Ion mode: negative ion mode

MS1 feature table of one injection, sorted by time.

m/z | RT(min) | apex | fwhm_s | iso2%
118.926 | 12.71 | 1.3e1 | 4 | -
157.931 | 12.71 | 4.1e0 | 6 | -
101.926 | 12.72 | 1.3e1 | 5 | -
125.928 | 12.73 | 1.5e1 | 16 | -
164.846 | 12.73 | 9.1e0 | 4 | -
100.933 | 12.74 | 3.5e1 | 30 | -
114.935 | 12.74 | 1.9e1 | 10 | -
127.872 | 12.74 | 1.7e1 | 4 | -
162.843 | 12.74 | 1.7e1 | 9 | -
125.932 | 12.75 | 1.3e1 | 4 | -
279.170 | 12.75 | 9.1e0 | 4 | -
134.990 | 12.76 | 5.1e0 | 3 | -
311.171 | 12.77 | 4.2e1 | 27 | -
102.951 | 12.78 | 1.2e1 | 5 | -
518.982 | 12.78 | 6.1e0 | 4 | -
309.174 | 12.79 | 2.6e1 | 10 | -
125.878 | 12.79 | 1.9e1 | 4 | -
163.850 | 12.79 | 6.1e0 | 6 | -
102.947 | 12.79 | 1.6e1 | 8 | -
216.858 | 12.79 | 8.9e0 | 3 | -
134.896 | 12.81 | 3.5e1 | 33 | -
405.267 | 12.82 | 2.8e1 | 10 | -
159.871 | 12.83 | 1.1e1 | 8 | -
162.985 | 12.83 | 9.1e0 | 7 | -
172.875 | 12.83 | 4.8e0 | 3 | -
171.903 | 12.84 | 3.0e0 | 5 | -
135.899 | 12.85 | 4.1e0 | 4 | -
195.812 | 12.85 | 2.0e1 | 4 | -
174.832 | 12.85 | 1.5e1 | 10 | -
103.925 | 12.85 | 8.4e0 | 5 | -
172.837 | 12.87 | 2.4e1 | 3 | -
518.971 | 12.88 | 7.7e0 | 6 | -
126.932 | 12.88 | 4.1e0 | 4 | -
144.925 | 12.89 | 1.2e1 | 4 | -
146.933 | 12.89 | 9.1e0 | 2 | -
134.995 | 12.89 | 8.5e0 | 5 | -
134.898 | 12.90 | 3.3e1 | 4 | -
405.275 | 12.90 | 2.8e1 | 7 | -
159.870 | 12.90 | 1.2e1 | 2 | -
112.986 | 12.90 | 9.1e0 | 3 | -
